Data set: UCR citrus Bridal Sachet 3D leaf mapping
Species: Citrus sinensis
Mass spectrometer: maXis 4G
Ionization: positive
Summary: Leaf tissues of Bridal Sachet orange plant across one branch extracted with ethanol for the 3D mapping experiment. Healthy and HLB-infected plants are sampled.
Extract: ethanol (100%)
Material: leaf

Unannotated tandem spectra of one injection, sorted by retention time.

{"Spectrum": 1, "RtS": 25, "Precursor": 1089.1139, "peak_list": [[135.068, 145], [150.091, 999], [151.096, 216], [167.151, 45], [168.104, 480], [483.998, 45], [555.007, 36], [596.768, 41], [720.430, 73], [728.736, 38], [854.762, 58], [861.819, 73], [896.859, 45], [1066.703, 38]]}

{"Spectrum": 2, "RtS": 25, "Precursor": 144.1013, "peak_list": [[141.956, 64], [144.101, 999]]}

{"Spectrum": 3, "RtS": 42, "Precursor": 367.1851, "peak_list": [[160.057, 48], [161.082, 62], [201.098, 90], [282.936, 66], [305.108, 80], [306.918, 52], [323.143, 149], [351.156, 100], [356.879, 107], [365.143, 41], [367.181, 999]]}

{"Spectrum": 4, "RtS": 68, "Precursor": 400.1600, "peak_list": [[99.044, 39], [121.066, 281], [145.051, 52], [145.088, 47], [187.059, 42], [218.100, 56], [305.974, 57], [312.934, 51], [316.007, 47], [350.003, 59], [351.035, 49], [356.171, 140], [362.083, 56], [400.160, 999]]}

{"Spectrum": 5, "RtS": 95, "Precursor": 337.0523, "peak_list": [[177.057, 123], [215.016, 56], [235.118, 27], [241.978, 29], [242.923, 40], [253.195, 34], [282.943, 31], [288.093, 50], [292.993, 32], [321.001, 29], [337.051, 999]]}

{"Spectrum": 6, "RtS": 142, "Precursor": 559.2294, "peak_list": [[119.047, 115], [133.060, 135], [147.040, 143], [160.071, 416], [175.038, 333], [191.075, 131], [191.118, 115], [207.066, 999], [351.104, 111], [366.138, 254], [389.473, 135], [488.941, 123], [556.213, 111], [559.236, 718]]}

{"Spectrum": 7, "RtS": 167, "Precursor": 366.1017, "peak_list": [[131.001, 169], [153.017, 827], [161.011, 200], [177.006, 144], [177.053, 375], [203.025, 140], [237.027, 356], [303.085, 939], [304.089, 206], [325.074, 999], [334.082, 624], [335.080, 203], [343.083, 974], [359.044, 343]]}

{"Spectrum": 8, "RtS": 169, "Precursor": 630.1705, "peak_list": [[85.029, 114], [137.058, 101], [147.069, 114], [153.015, 104], [177.056, 182], [286.046, 205], [301.070, 373], [303.086, 999], [331.092, 215], [340.059, 128], [449.143, 383], [465.138, 293], [521.082, 128], [630.167, 104]]}

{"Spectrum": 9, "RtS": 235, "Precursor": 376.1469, "peak_list": [[130.065, 281], [147.041, 71], [158.070, 107], [178.026, 67], [187.942, 71], [200.094, 123], [255.110, 123], [285.916, 99], [300.126, 87], [300.161, 87], [308.111, 115], [311.118, 143], [370.172, 99], [376.151, 999]]}

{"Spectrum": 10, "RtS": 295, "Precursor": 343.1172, "peak_list": [[191.027, 34], [199.014, 33], [259.061, 34], [264.292, 34], [267.070, 38], [279.905, 34], [284.067, 131], [285.091, 41], [310.062, 38], [312.064, 67], [313.075, 197], [328.092, 47], [330.072, 91], [343.115, 999]]}

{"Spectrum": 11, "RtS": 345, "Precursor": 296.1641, "peak_list": [[103.053, 53], [131.051, 75], [132.057, 53], [135.077, 122], [136.080, 55], [166.123, 66], [167.125, 47], [187.960, 51], [188.108, 60], [231.154, 62], [250.047, 51], [268.126, 49], [280.212, 58], [296.167, 999]]}

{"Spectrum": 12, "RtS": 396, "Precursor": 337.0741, "peak_list": [[194.908, 95], [240.918, 46], [265.011, 78], [272.925, 61], [299.095, 92], [313.202, 66], [318.939, 52], [321.214, 61], [323.142, 58], [334.147, 52], [337.074, 999]]}

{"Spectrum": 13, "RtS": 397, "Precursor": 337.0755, "peak_list": [[82.937, 57], [207.105, 57], [212.922, 41], [269.996, 48], [284.878, 46], [292.922, 89], [301.106, 57], [311.942, 65], [319.212, 36], [332.092, 69], [337.078, 999]]}

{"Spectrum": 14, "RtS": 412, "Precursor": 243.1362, "peak_list": [[84.960, 65], [129.106, 79], [175.988, 123], [182.944, 58], [183.005, 120], [187.026, 58], [208.908, 72], [213.920, 65], [215.023, 86], [222.018, 68], [230.135, 86], [237.220, 123], [243.134, 999]]}

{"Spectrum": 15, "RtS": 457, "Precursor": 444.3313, "peak_list": [[89.062, 199], [121.065, 367], [133.084, 229], [134.086, 118], [165.092, 355], [177.100, 124], [233.195, 279], [277.217, 295], [315.183, 841], [316.178, 100], [316.190, 100], [427.304, 999], [428.313, 345], [444.336, 588]]}

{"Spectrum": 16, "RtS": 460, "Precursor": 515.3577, "peak_list": [[89.059, 338], [121.066, 255], [131.071, 117], [133.087, 403], [165.089, 131], [175.111, 117], [176.035, 107], [177.115, 224], [277.221, 531], [321.240, 165], [403.235, 372], [404.231, 158], [427.308, 138], [515.363, 999]]}

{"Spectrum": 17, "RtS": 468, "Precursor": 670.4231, "peak_list": [[120.089, 21], [133.082, 26], [171.067, 46], [246.107, 28], [369.840, 26], [391.200, 32], [420.192, 29], [435.218, 69], [456.792, 24], [459.992, 21], [597.541, 27], [627.191, 29], [667.469, 91], [670.423, 999]]}

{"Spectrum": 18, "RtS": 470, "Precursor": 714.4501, "peak_list": [[171.067, 29], [199.096, 57], [200.103, 56], [201.073, 31], [233.188, 56], [271.154, 79], [276.240, 38], [315.183, 37], [375.196, 40], [396.922, 30], [476.082, 32], [641.341, 51], [711.517, 38], [714.445, 999]]}

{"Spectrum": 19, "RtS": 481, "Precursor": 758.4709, "peak_list": [[127.039, 30], [128.952, 27], [184.106, 31], [185.073, 44], [259.304, 35], [276.116, 41], [287.142, 33], [347.166, 37], [391.199, 34], [523.264, 35], [593.826, 26], [754.516, 83], [755.531, 52], [758.475, 999]]}

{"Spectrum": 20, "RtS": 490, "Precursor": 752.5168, "peak_list": [[87.041, 120], [90.064, 78], [121.051, 125], [121.067, 83], [133.068, 102], [133.087, 235], [149.091, 85], [177.109, 111], [233.191, 572], [277.217, 328], [278.220, 102], [700.127, 74], [735.498, 131], [752.524, 999]]}

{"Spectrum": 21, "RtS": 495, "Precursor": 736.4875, "peak_list": [[89.062, 148], [103.056, 91], [121.065, 106], [133.086, 429], [150.074, 120], [219.132, 106], [225.152, 102], [233.185, 176], [234.187, 106], [261.141, 98], [277.215, 109], [300.901, 95], [497.356, 113], [736.490, 999]]}

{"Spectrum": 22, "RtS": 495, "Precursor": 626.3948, "peak_list": [[89.058, 41], [132.988, 31], [155.077, 32], [186.091, 36], [218.077, 57], [262.097, 72], [287.138, 53], [375.204, 37], [391.239, 32], [566.558, 36], [570.951, 40], [616.372, 33], [623.452, 73], [626.396, 999]]}

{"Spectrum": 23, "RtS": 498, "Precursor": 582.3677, "peak_list": [[155.063, 54], [243.105, 53], [262.086, 29], [265.083, 31], [305.856, 29], [331.163, 64], [347.167, 42], [348.163, 34], [348.225, 38], [366.958, 29], [569.216, 31], [580.052, 32], [580.319, 35], [582.366, 999]]}

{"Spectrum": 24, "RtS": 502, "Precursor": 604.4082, "peak_list": [[97.070, 62], [121.065, 95], [133.087, 310], [147.072, 65], [163.101, 76], [177.116, 136], [180.977, 65], [221.134, 168], [233.187, 244], [253.149, 71], [259.203, 90], [277.220, 111], [402.926, 73], [604.405, 999]]}

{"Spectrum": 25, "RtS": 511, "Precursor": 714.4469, "peak_list": [[115.031, 33], [217.073, 29], [243.117, 22], [347.196, 24], [373.900, 21], [375.202, 32], [392.194, 35], [575.762, 22], [693.510, 21], [695.183, 30], [710.505, 74], [712.518, 25], [712.657, 22], [714.445, 999]]}

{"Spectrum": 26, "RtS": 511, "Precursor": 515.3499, "peak_list": [[89.055, 281], [133.088, 414], [165.091, 252], [167.107, 133], [177.108, 143], [188.096, 143], [259.205, 233], [265.166, 133], [277.213, 247], [403.228, 742], [417.738, 138], [442.711, 243], [470.967, 143], [515.355, 999]]}

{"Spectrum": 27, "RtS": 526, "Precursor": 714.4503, "peak_list": [[124.080, 31], [199.100, 47], [216.100, 36], [229.072, 30], [234.197, 36], [315.181, 30], [348.182, 32], [414.934, 26], [495.005, 27], [601.312, 44], [667.358, 27], [684.080, 45], [710.498, 65], [714.446, 999]]}

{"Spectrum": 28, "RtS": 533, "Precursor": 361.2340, "peak_list": [[79.018, 106], [90.977, 84], [231.889, 72], [239.013, 114], [251.085, 42], [255.012, 76], [291.998, 129], [315.928, 80], [332.091, 65], [343.079, 72], [359.228, 72], [359.339, 53], [361.232, 999]]}

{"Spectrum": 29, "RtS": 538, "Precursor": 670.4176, "peak_list": [[140.033, 22], [171.063, 68], [215.089, 22], [331.179, 26], [347.162, 26], [376.186, 27], [391.186, 35], [419.220, 22], [435.218, 22], [437.248, 22], [526.067, 23], [597.322, 28], [667.483, 25], [670.423, 999]]}

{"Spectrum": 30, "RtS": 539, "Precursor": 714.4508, "peak_list": [[127.034, 70], [155.070, 85], [171.066, 55], [222.947, 39], [244.121, 49], [257.134, 36], [378.948, 39], [463.253, 52], [479.232, 55], [525.779, 45], [641.365, 46], [712.459, 41], [712.784, 39], [714.452, 999]]}

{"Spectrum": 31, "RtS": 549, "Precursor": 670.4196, "peak_list": [[171.062, 62], [177.050, 42], [234.191, 43], [257.140, 40], [315.181, 39], [331.171, 61], [347.164, 30], [391.195, 46], [436.234, 30], [472.788, 35], [486.731, 44], [560.709, 37], [667.464, 76], [670.421, 999]]}

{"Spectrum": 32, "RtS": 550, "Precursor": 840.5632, "peak_list": [[89.061, 272], [133.085, 268], [143.105, 158], [147.115, 124], [149.098, 115], [175.095, 124], [177.113, 196], [189.092, 124], [211.121, 124], [233.190, 445], [277.213, 296], [561.409, 201], [669.752, 148], [840.567, 999]]}

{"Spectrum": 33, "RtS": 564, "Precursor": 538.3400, "peak_list": [[127.037, 33], [199.095, 43], [209.059, 47], [218.074, 69], [243.149, 44], [243.855, 30], [277.187, 41], [277.221, 34], [286.877, 33], [374.196, 30], [418.940, 36], [427.227, 32], [465.240, 54], [538.345, 999]]}

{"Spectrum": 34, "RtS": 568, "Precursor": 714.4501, "peak_list": [[158.058, 28], [171.066, 32], [174.949, 29], [177.115, 34], [199.095, 39], [232.093, 35], [331.172, 31], [375.196, 31], [463.257, 34], [630.226, 32], [710.492, 61], [711.437, 37], [711.503, 91], [714.447, 999]]}

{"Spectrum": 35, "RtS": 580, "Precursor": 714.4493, "peak_list": [[121.064, 29], [133.085, 24], [210.108, 26], [235.255, 41], [347.165, 26], [376.203, 39], [435.244, 31], [463.261, 41], [479.244, 44], [581.595, 36], [612.708, 26], [710.458, 35], [711.497, 100], [714.448, 999]]}

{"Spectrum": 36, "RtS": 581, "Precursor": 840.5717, "peak_list": [[89.057, 285], [119.051, 166], [133.083, 388], [177.109, 110], [177.129, 103], [233.171, 83], [233.189, 123], [234.194, 110], [277.227, 179], [360.886, 90], [615.961, 133], [671.920, 143], [823.552, 116], [840.560, 999]]}

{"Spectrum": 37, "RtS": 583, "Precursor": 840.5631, "peak_list": [[89.060, 138], [121.059, 88], [121.076, 102], [133.082, 130], [147.073, 141], [177.112, 144], [201.118, 86], [233.187, 558], [234.185, 88], [277.217, 130], [506.235, 86], [746.316, 91], [824.533, 86], [840.565, 999]]}

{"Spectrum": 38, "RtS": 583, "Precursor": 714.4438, "peak_list": [[80.950, 33], [81.065, 31], [156.044, 40], [183.107, 33], [221.141, 34], [233.188, 28], [243.125, 51], [277.212, 30], [315.176, 34], [375.193, 43], [466.789, 37], [699.899, 31], [711.495, 92], [714.444, 999]]}

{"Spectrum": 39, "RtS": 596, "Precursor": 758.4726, "peak_list": [[188.067, 41], [259.115, 56], [271.162, 44], [287.141, 38], [419.217, 50], [435.224, 46], [507.270, 39], [523.275, 42], [685.385, 48], [719.400, 35], [737.507, 35], [754.510, 124], [755.531, 43], [758.474, 999]]}

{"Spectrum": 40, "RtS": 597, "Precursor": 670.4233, "peak_list": [[127.035, 38], [137.086, 41], [171.063, 43], [199.093, 70], [215.067, 33], [271.149, 49], [287.144, 44], [303.142, 27], [435.203, 27], [463.249, 28], [597.320, 41], [667.470, 32], [668.798, 34], [670.419, 999]]}

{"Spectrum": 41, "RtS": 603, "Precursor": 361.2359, "peak_list": [[232.113, 109], [310.008, 164], [347.174, 85], [361.231, 999]]}

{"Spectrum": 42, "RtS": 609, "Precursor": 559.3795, "peak_list": [[89.058, 999], [133.089, 273], [166.118, 190], [177.112, 388], [179.893, 339], [233.188, 314], [236.005, 182], [298.172, 198], [359.206, 182], [419.229, 215], [448.266, 240], [450.804, 190], [478.268, 305], [499.246, 198]]}

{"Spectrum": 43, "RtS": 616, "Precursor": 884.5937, "peak_list": [[87.043, 188], [89.058, 428], [133.085, 260], [149.095, 112], [207.062, 100], [233.184, 148], [234.196, 196], [277.217, 272], [501.203, 104], [581.381, 100], [669.433, 156], [714.445, 100], [868.571, 152], [884.593, 999]]}

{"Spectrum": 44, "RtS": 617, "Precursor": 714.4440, "peak_list": [[141.090, 25], [171.061, 56], [234.195, 34], [246.108, 36], [287.150, 26], [375.195, 53], [399.068, 26], [404.236, 27], [463.246, 71], [641.355, 50], [693.468, 28], [711.410, 30], [711.491, 35], [714.450, 999]]}

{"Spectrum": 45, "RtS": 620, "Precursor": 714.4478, "peak_list": [[87.043, 24], [171.063, 54], [172.067, 25], [218.078, 41], [227.130, 25], [233.190, 28], [303.143, 28], [375.190, 27], [391.188, 26], [479.256, 34], [641.353, 64], [710.504, 75], [711.487, 49], [714.446, 999]]}

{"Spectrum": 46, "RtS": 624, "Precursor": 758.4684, "peak_list": [[170.087, 32], [199.092, 35], [271.200, 36], [279.163, 36], [287.144, 52], [301.161, 35], [391.191, 31], [435.230, 44], [479.239, 37], [523.267, 33], [645.339, 33], [685.372, 35], [754.523, 52], [758.474, 999]]}

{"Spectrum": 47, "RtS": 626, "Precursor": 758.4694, "peak_list": [[133.084, 39], [218.074, 34], [271.147, 35], [287.145, 44], [331.143, 32], [331.184, 29], [419.235, 29], [479.245, 35], [507.279, 64], [523.279, 40], [685.367, 28], [754.523, 167], [756.036, 28], [758.475, 999]]}

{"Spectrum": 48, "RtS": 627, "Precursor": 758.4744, "peak_list": [[80.055, 50], [89.061, 41], [276.132, 53], [287.145, 89], [288.153, 68], [391.189, 48], [419.215, 41], [457.346, 45], [511.460, 42], [626.372, 51], [685.360, 68], [737.489, 69], [754.545, 54], [758.472, 999]]}

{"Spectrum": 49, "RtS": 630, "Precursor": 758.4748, "peak_list": [[89.059, 75], [170.055, 49], [171.072, 79], [202.082, 45], [216.099, 69], [259.118, 55], [419.229, 105], [435.217, 93], [507.277, 59], [523.264, 59], [641.942, 48], [685.382, 61], [754.533, 182], [758.479, 999]]}

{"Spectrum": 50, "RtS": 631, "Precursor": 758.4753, "peak_list": [[139.073, 24], [215.089, 51], [233.194, 28], [243.120, 39], [277.218, 31], [331.171, 46], [331.213, 27], [419.221, 28], [563.205, 27], [685.171, 25], [754.517, 69], [754.557, 29], [755.526, 38], [758.476, 999]]}

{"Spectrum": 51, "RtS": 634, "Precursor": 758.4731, "peak_list": [[150.099, 34], [277.227, 34], [278.220, 38], [347.177, 51], [391.191, 42], [419.223, 41], [507.289, 34], [551.309, 35], [692.408, 34], [754.525, 84], [755.513, 56], [755.550, 45], [756.248, 38], [758.473, 999]]}

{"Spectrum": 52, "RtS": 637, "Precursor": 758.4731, "peak_list": [[85.099, 32], [215.095, 35], [230.137, 34], [299.194, 33], [419.240, 33], [435.216, 38], [525.279, 32], [685.371, 35], [686.385, 43], [740.941, 30], [754.514, 89], [755.518, 43], [756.515, 38], [758.474, 999]]}

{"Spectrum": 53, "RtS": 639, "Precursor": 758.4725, "peak_list": [[155.067, 32], [199.099, 41], [218.088, 32], [257.135, 36], [271.156, 32], [331.189, 52], [391.189, 46], [447.221, 35], [463.188, 38], [507.276, 65], [754.504, 82], [755.529, 54], [756.541, 33], [758.475, 999]]}

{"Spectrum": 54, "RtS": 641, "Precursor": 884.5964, "peak_list": [[89.060, 262], [109.058, 82], [121.077, 95], [133.091, 98], [159.101, 80], [165.093, 132], [209.117, 87], [211.133, 109], [219.125, 77], [234.198, 72], [277.219, 111], [304.231, 98], [437.213, 74], [884.594, 999]]}

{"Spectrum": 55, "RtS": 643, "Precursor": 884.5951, "peak_list": [[89.052, 152], [134.096, 103], [135.121, 125], [147.082, 206], [177.118, 229], [233.187, 461], [277.230, 116], [301.155, 99], [591.663, 103], [669.411, 112], [680.779, 107], [713.471, 99], [867.538, 148], [884.598, 999]]}

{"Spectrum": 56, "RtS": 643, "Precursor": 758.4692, "peak_list": [[141.054, 31], [213.109, 26], [287.137, 43], [315.173, 33], [331.172, 28], [443.928, 26], [479.259, 27], [508.273, 28], [523.280, 50], [685.372, 57], [754.518, 88], [754.597, 27], [755.485, 42], [758.474, 999]]}

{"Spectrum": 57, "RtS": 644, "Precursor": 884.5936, "peak_list": [[120.943, 47], [175.105, 55], [177.122, 86], [191.078, 60], [211.132, 40], [217.182, 43], [233.188, 90], [259.211, 43], [277.214, 66], [278.217, 41], [593.975, 47], [867.566, 92], [868.578, 81], [884.594, 999]]}

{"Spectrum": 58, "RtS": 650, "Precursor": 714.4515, "peak_list": [[169.079, 38], [199.094, 61], [246.109, 39], [287.122, 36], [301.155, 34], [316.185, 34], [347.170, 42], [375.195, 53], [391.198, 65], [694.493, 47], [710.494, 80], [711.498, 74], [712.500, 42], [714.448, 999]]}

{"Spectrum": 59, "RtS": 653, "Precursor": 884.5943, "peak_list": [[87.050, 162], [89.061, 328], [121.070, 294], [131.075, 166], [133.083, 304], [147.082, 191], [149.096, 196], [233.190, 230], [277.220, 132], [279.156, 157], [303.147, 152], [398.249, 142], [757.526, 142], [884.598, 999]]}

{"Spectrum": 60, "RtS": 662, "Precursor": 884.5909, "peak_list": [[89.059, 127], [121.057, 83], [133.085, 238], [150.069, 60], [165.089, 60], [219.139, 65], [232.101, 85], [233.179, 104], [233.197, 101], [246.981, 91], [277.217, 228], [713.441, 98], [867.587, 70], [884.597, 999]]}

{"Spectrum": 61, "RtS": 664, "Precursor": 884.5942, "peak_list": [[89.056, 95], [133.085, 69], [135.078, 63], [175.093, 97], [190.134, 84], [221.136, 92], [243.118, 158], [277.217, 95], [370.911, 61], [573.291, 66], [714.502, 74], [757.474, 63], [867.573, 150], [884.592, 999]]}

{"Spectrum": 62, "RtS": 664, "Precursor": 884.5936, "peak_list": [[89.061, 199], [119.087, 111], [133.088, 230], [147.082, 111], [162.105, 100], [233.194, 253], [277.218, 318], [359.202, 103], [497.839, 145], [507.302, 142], [713.449, 203], [714.457, 100], [867.590, 115], [884.594, 999]]}

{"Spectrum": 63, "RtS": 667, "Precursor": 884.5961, "peak_list": [[89.061, 233], [133.092, 78], [134.091, 92], [161.112, 81], [233.186, 302], [250.966, 86], [259.202, 92], [277.213, 181], [309.208, 72], [357.007, 132], [817.450, 75], [867.559, 181], [882.498, 95], [884.592, 999]]}

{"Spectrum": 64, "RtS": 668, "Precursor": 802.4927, "peak_list": [[199.098, 46], [232.093, 47], [287.152, 55], [288.156, 50], [375.197, 39], [463.257, 49], [567.304, 45], [595.330, 33], [729.397, 36], [795.328, 36], [798.538, 103], [799.543, 42], [800.533, 52], [802.499, 999]]}

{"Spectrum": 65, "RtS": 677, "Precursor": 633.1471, "peak_list": [[149.044, 72], [177.125, 96], [223.061, 90], [225.043, 133], [287.010, 106], [297.074, 65], [300.054, 70], [301.054, 111], [356.064, 65], [371.095, 121], [372.073, 70], [373.094, 108], [431.089, 133], [633.148, 999]]}

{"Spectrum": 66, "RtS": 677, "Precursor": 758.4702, "peak_list": [[133.088, 28], [199.091, 29], [278.218, 24], [287.157, 26], [331.170, 58], [347.170, 32], [479.249, 46], [507.259, 27], [523.290, 38], [685.366, 39], [737.499, 28], [754.514, 70], [756.952, 24], [758.473, 999]]}

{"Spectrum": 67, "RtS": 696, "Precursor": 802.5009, "peak_list": [[243.112, 52], [271.148, 51], [287.145, 73], [347.174, 59], [375.201, 63], [419.225, 65], [471.830, 46], [546.742, 46], [551.301, 58], [574.105, 82], [669.420, 61], [798.549, 176], [799.495, 54], [802.502, 999]]}

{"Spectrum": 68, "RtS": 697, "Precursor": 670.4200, "peak_list": [[89.058, 32], [215.085, 33], [234.192, 31], [243.117, 32], [257.139, 23], [259.114, 26], [279.222, 23], [331.169, 46], [419.221, 56], [420.223, 23], [435.216, 31], [597.317, 36], [667.462, 31], [670.420, 999]]}

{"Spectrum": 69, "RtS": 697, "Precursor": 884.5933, "peak_list": [[89.060, 107], [93.066, 66], [133.082, 74], [147.080, 105], [165.088, 62], [233.194, 131], [277.209, 123], [284.890, 68], [478.790, 64], [630.438, 68], [700.907, 66], [713.450, 129], [867.558, 129], [884.591, 999]]}

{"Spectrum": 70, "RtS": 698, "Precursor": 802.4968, "peak_list": [[87.976, 37], [184.886, 40], [235.191, 53], [243.126, 36], [271.147, 50], [278.222, 35], [375.197, 62], [391.197, 33], [435.221, 46], [551.302, 53], [729.401, 45], [798.554, 140], [799.551, 53], [802.498, 999]]}

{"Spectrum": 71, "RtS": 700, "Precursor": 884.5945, "peak_list": [[89.057, 132], [105.068, 77], [165.094, 86], [177.111, 70], [183.101, 91], [233.192, 135], [234.205, 86], [277.211, 163], [348.838, 70], [392.375, 91], [625.393, 82], [713.436, 82], [758.490, 77], [884.594, 999]]}

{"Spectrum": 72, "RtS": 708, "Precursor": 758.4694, "peak_list": [[156.080, 31], [199.096, 32], [215.086, 36], [232.091, 27], [243.119, 27], [271.147, 48], [331.173, 31], [419.231, 64], [507.269, 35], [523.274, 38], [685.376, 49], [754.518, 45], [755.528, 38], [758.476, 999]]}

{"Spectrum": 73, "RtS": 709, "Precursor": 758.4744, "peak_list": [[155.067, 44], [186.088, 22], [215.087, 21], [257.132, 21], [271.148, 29], [287.148, 40], [375.198, 19], [507.255, 25], [507.287, 22], [686.380, 22], [737.467, 23], [754.519, 106], [755.511, 68], [758.473, 999]]}

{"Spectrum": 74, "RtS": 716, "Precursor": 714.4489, "peak_list": [[89.059, 20], [127.036, 22], [135.092, 19], [199.095, 29], [200.097, 20], [233.192, 20], [375.204, 18], [435.224, 23], [463.256, 31], [641.348, 29], [642.356, 22], [710.499, 43], [711.474, 45], [714.449, 999]]}

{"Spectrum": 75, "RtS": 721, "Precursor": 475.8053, "peak_list": [[89.059, 999], [121.068, 559], [133.081, 643], [165.090, 576], [168.101, 576], [310.194, 542], [323.722, 610], [408.739, 863], [411.731, 660], [433.279, 542], [437.238, 694], [464.815, 914], [467.287, 999], [475.806, 626]]}

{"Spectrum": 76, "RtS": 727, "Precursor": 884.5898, "peak_list": [[133.087, 176], [149.133, 51], [165.091, 49], [233.186, 145], [277.212, 96], [551.290, 83], [713.439, 223], [714.439, 57], [714.480, 59], [757.478, 57], [867.573, 83], [868.587, 73], [881.015, 54], [884.594, 999]]}

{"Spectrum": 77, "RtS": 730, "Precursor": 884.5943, "peak_list": [[89.059, 141], [133.088, 174], [147.081, 178], [177.110, 118], [185.893, 74], [233.189, 194], [277.187, 67], [277.213, 288], [277.242, 76], [277.300, 69], [713.437, 236], [714.471, 114], [867.556, 129], [884.590, 999]]}

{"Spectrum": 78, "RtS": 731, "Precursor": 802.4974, "peak_list": [[133.085, 34], [150.063, 30], [233.188, 56], [287.149, 45], [331.169, 37], [375.203, 64], [479.251, 65], [508.285, 39], [729.407, 60], [757.374, 32], [798.559, 80], [799.556, 48], [800.777, 30], [802.498, 999]]}

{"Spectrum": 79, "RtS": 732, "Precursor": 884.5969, "peak_list": [[89.059, 211], [149.091, 159], [150.066, 72], [165.088, 168], [233.192, 298], [271.146, 64], [277.212, 122], [391.289, 66], [441.261, 66], [551.305, 85], [713.452, 165], [714.451, 95], [867.577, 207], [884.598, 999]]}

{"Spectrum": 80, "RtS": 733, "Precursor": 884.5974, "peak_list": [[89.060, 212], [133.084, 206], [140.068, 112], [149.096, 129], [219.122, 167], [233.194, 154], [277.214, 276], [331.182, 112], [713.456, 459], [714.448, 206], [757.471, 122], [867.561, 145], [882.640, 183], [884.599, 999]]}

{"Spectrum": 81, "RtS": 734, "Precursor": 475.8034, "peak_list": [[121.068, 559], [155.034, 476], [177.114, 725], [232.134, 440], [277.209, 619], [298.173, 428], [323.727, 488], [375.212, 464], [408.752, 928], [411.730, 523], [451.222, 654], [467.294, 999], [473.337, 428], [475.802, 595]]}

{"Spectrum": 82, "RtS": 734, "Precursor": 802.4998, "peak_list": [[165.095, 31], [262.106, 25], [287.146, 50], [290.126, 24], [375.189, 60], [551.307, 31], [567.293, 35], [669.410, 31], [711.628, 24], [781.511, 26], [798.562, 81], [799.501, 24], [799.554, 63], [802.500, 999]]}

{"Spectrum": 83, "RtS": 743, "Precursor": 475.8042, "peak_list": [[89.057, 302], [121.065, 195], [133.090, 215], [165.090, 186], [408.751, 240], [411.231, 649], [411.719, 223], [459.284, 341], [464.812, 277], [465.313, 260], [467.287, 457], [468.298, 192], [473.324, 279], [475.800, 999]]}

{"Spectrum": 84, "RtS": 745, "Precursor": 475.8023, "peak_list": [[113.130, 585], [133.084, 682], [165.077, 426], [166.095, 707], [177.113, 414], [233.191, 475], [254.129, 414], [271.152, 378], [370.229, 475], [391.195, 378], [411.235, 999], [427.307, 390], [465.310, 560], [467.304, 536]]}

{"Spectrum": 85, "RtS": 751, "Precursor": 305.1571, "peak_list": [[113.060, 97], [212.242, 147], [222.108, 72], [303.131, 90], [303.251, 137], [305.157, 999]]}

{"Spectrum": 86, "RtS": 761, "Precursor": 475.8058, "peak_list": [[87.046, 423], [89.056, 999], [144.068, 336], [165.092, 355], [177.113, 336], [178.114, 336], [210.115, 327], [233.192, 317], [278.227, 317], [411.240, 643], [451.207, 355], [459.284, 788], [473.340, 375], [475.810, 490]]}

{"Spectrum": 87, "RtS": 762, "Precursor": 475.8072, "peak_list": [[89.057, 425], [121.067, 493], [133.086, 641], [233.207, 270], [254.141, 317], [277.211, 229], [348.732, 229], [363.186, 324], [407.225, 371], [411.724, 587], [459.289, 263], [464.809, 331], [467.288, 999], [473.332, 236]]}

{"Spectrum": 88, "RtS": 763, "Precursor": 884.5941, "peak_list": [[87.043, 129], [133.088, 256], [159.111, 97], [231.176, 101], [233.194, 155], [277.215, 196], [375.203, 77], [625.387, 93], [655.243, 73], [713.447, 708], [713.505, 77], [714.448, 276], [867.576, 93], [884.605, 999]]}

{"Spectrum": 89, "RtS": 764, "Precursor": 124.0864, "peak_list": [[123.084, 179], [123.963, 288], [124.031, 129], [124.086, 999]]}

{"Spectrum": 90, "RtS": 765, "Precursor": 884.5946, "peak_list": [[89.061, 189], [133.081, 86], [147.081, 135], [233.197, 121], [277.216, 215], [435.220, 66], [627.390, 82], [713.374, 102], [713.439, 521], [714.454, 237], [747.307, 96], [867.558, 84], [882.932, 60], [884.590, 999]]}

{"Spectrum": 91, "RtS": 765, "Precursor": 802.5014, "peak_list": [[227.214, 30], [271.164, 51], [331.176, 35], [391.191, 41], [419.218, 61], [469.372, 31], [551.297, 57], [595.334, 55], [610.357, 32], [669.421, 36], [798.546, 64], [799.462, 45], [799.557, 40], [802.497, 999]]}
